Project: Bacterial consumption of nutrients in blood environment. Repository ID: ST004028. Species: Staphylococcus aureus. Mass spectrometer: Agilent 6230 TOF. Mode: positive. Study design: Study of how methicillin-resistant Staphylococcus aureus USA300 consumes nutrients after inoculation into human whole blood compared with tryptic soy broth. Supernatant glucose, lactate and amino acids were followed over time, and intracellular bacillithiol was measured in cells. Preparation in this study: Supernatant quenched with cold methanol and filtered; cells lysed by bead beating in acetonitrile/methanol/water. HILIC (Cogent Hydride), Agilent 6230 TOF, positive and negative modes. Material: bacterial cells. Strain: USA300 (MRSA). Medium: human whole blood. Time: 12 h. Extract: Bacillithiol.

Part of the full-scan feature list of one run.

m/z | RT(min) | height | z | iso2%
407.280 | 13.38 | 1.5e4 | - | -
214.138 | 13.38 | 1.3e4 | - | -
477.261 | 13.38 | 1.2e4 | - | -
249.103 | 13.38 | 1.1e4 | - | -
270.233 | 13.38 | 8.0e3 | - | -
213.807 | 13.40 | 2.2e4 | - | -
295.209 | 13.40 | 1.4e4 | - | -
783.492 | 13.40 | 1.0e4 | - | -
435.205 | 13.40 | 8.4e3 | - | -
713.392 | 13.40 | 8.1e3 | - | -
216.221 | 13.42 | 1.6e4 | - | -
477.926 | 13.42 | 1.3e4 | 3 | -
279.120 | 13.42 | 9.5e3 | - | -
783.594 | 13.42 | 8.1e3 | - | -
714.883 | 13.43 | 1.6e4 | - | -
177.087 | 13.43 | 1.3e4 | - | -
300.115 | 13.43 | 8.4e3 | - | -
375.212 | 13.45 | 2.2e4 | 3 | -
562.310 | 13.45 | 1.8e4 | 2 | -
281.663 | 13.45 | 1.4e4 | - | -
573.301 | 13.45 | 1.2e4 | - | -
216.073 | 13.45 | 8.4e3 | - | -
425.294 | 13.47 | 1.3e4 | - | -
394.236 | 13.47 | 9.9e3 | - | -
606.320 | 13.47 | 8.7e3 | - | -
287.255 | 13.47 | 8.6e3 | - | -
297.149 | 13.47 | 7.8e3 | - | -
242.237 | 13.48 | 2.6e4 | - | -
590.816 | 13.48 | 1.3e4 | - | -
752.398 | 13.48 | 1.2e4 | - | -
984.184 | 13.48 | 1.1e4 | - | -
752.651 | 13.48 | 1.0e4 | - | -
743.887 | 13.48 | 9.8e3 | - | -
991.180 | 13.48 | 9.0e3 | 3 | -
614.830 | 13.48 | 8.7e3 | - | -
637.329 | 13.50 | 3.6e4 | 2 | -
451.306 | 13.50 | 2.6e4 | - | -
313.677 | 13.50 | 2.0e4 | - | -
580.058 | 13.50 | 1.6e4 | - | -
475.254 | 13.50 | 1.4e4 | - | -
313.928 | 13.50 | 1.3e4 | - | -
714.965 | 13.50 | 1.3e4 | - | -
249.107 | 13.50 | 1.1e4 | - | -
196.085 | 13.50 | 9.9e3 | - | -
841.116 | 13.50 | 9.4e3 | 3 | -
263.182 | 13.50 | 9.1e3 | - | -
983.516 | 13.50 | 8.9e3 | 3 | -
779.727 | 13.52 | 4.9e4 | 3 | -
772.408 | 13.52 | 4.0e4 | 3 | -
585.306 | 13.52 | 2.9e4 | 2 | -
417.899 | 13.52 | 2.9e4 | 3 | -
631.341 | 13.52 | 2.7e4 | 2 | -
738.143 | 13.52 | 2.7e4 | 2 | -
467.046 | 13.52 | 2.5e4 | - | -
585.056 | 13.52 | 2.4e4 | 2 | -
631.094 | 13.52 | 2.2e4 | 2 | -
467.447 | 13.52 | 2.2e4 | - | -
785.060 | 13.52 | 2.0e4 | 3 | -
475.451 | 13.52 | 1.7e4 | - | -
598.309 | 13.52 | 1.5e4 | - | -
648.319 | 13.52 | 1.4e4 | 2 | -
787.065 | 13.52 | 1.4e4 | 3 | -
579.810 | 13.52 | 1.3e4 | - | -
598.511 | 13.52 | 1.3e4 | - | -
475.651 | 13.52 | 1.2e4 | - | -
747.630 | 13.52 | 1.2e4 | - | -
645.322 | 13.52 | 1.2e4 | 2 | -
792.386 | 13.52 | 1.2e4 | 3 | -
467.647 | 13.52 | 1.1e4 | - | -
715.055 | 13.52 | 1.1e4 | - | -
781.512 | 13.52 | 1.0e4 | - | -
265.178 | 13.52 | 9.8e3 | - | -
861.448 | 13.52 | 9.6e3 | - | -
189.061 | 13.52 | 8.8e3 | - | -
397.899 | 13.52 | 8.1e3 | - | -
777.731 | 13.53 | 3.3e4 | 3 | -
467.249 | 13.53 | 3.1e4 | - | -
737.894 | 13.53 | 1.8e4 | 2 | -
580.312 | 13.53 | 1.6e4 | 2 | -
579.557 | 13.53 | 1.1e4 | - | -
398.234 | 13.53 | 1.1e4 | - | -
1147.109 | 13.53 | 1.1e4 | 2 | -
309.143 | 13.53 | 9.9e3 | - | -
996.434 | 13.53 | 9.5e3 | - | -
790.383 | 13.53 | 8.9e3 | - | -
857.958 | 13.53 | 8.2e3 | - | -
231.110 | 13.55 | 2.3e4 | - | -
581.068 | 13.55 | 2.1e4 | - | -
781.406 | 13.55 | 1.1e4 | - | -
192.049 | 13.57 | 1.5e4 | - | -
196.089 | 13.57 | 1.1e4 | - | -
327.130 | 13.57 | 1.0e4 | - | -
781.601 | 13.57 | 1.0e4 | - | -
781.729 | 13.57 | 1.0e4 | - | -
313.987 | 13.57 | 9.1e3 | - | -
675.871 | 13.58 | 1.6e4 | 2 | -
686.862 | 13.58 | 1.1e4 | 2 | -
789.380 | 13.58 | 9.9e3 | - | -
422.249 | 13.60 | 2.8e4 | - | -
429.267 | 13.60 | 1.3e4 | - | -
